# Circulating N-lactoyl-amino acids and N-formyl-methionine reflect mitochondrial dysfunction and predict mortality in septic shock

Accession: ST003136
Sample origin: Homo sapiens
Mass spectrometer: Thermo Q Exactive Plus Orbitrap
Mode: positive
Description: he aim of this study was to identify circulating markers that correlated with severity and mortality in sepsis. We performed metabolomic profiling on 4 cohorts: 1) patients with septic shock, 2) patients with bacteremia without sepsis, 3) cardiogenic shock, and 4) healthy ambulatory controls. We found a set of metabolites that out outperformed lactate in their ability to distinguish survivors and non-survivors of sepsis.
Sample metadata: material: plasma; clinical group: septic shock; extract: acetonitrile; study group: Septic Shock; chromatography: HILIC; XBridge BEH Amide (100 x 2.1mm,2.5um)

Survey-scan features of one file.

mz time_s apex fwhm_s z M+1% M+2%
501.065 295 3.9e5 5 - - -
131.081 295 3.3e5 5 - - -
300.175 295 3.1e5 7 - - -
188.128 295 3.1e5 6 - - -
648.062 295 3.1e5 5 - - -
376.051 295 2.9e5 5 - - -
145.133 295 2.5e5 7 - - -
143.049 295 2.4e5 7 - - -
104.082 295 2.1e5 7 - - -
127.019 295 2.0e5 6 - - -
198.073 295 1.6e5 9 - - -
372.238 295 1.6e5 5 - - -
120.102 295 1.3e5 6 - - -
585.555 295 1.1e5 7 - - -
693.362 295 9.3e4 5 - - -
196.072 295 8.8e4 5 - - -
533.111 295 8.4e4 5 - - -
368.115 295 7.7e4 5 - - -
146.118 295 6.6e4 7 - - -
159.009 295 5.9e4 6 - - -
398.033 297 8.8e5 8 1 7 -
87.100 297 7.4e5 7 - - -
553.221 297 6.8e5 5 1 26 -
795.058 297 2.5e5 7 1 24 -
273.018 297 2.5e5 12 - - -
670.044 297 1.6e5 5 1 38 -
244.111 297 1.4e5 8 - - -
163.978 297 1.3e5 8 - - -
143.118 297 1.2e5 14 - - -
180.102 297 1.2e5 18 - - -
534.039 297 1.2e5 4 - - -
292.102 297 1.1e5 6 - - -
181.053 297 1.0e5 19 - - -
691.346 297 8.5e4 5 - - -
542.148 297 8.1e4 6 - - -
254.161 297 7.9e4 8 - - -
100.039 297 5.0e4 7 - - -
141.065 298 6.0e5 7 - - -
420.015 298 4.7e5 6 - - -
136.043 298 3.8e5 5 - - -
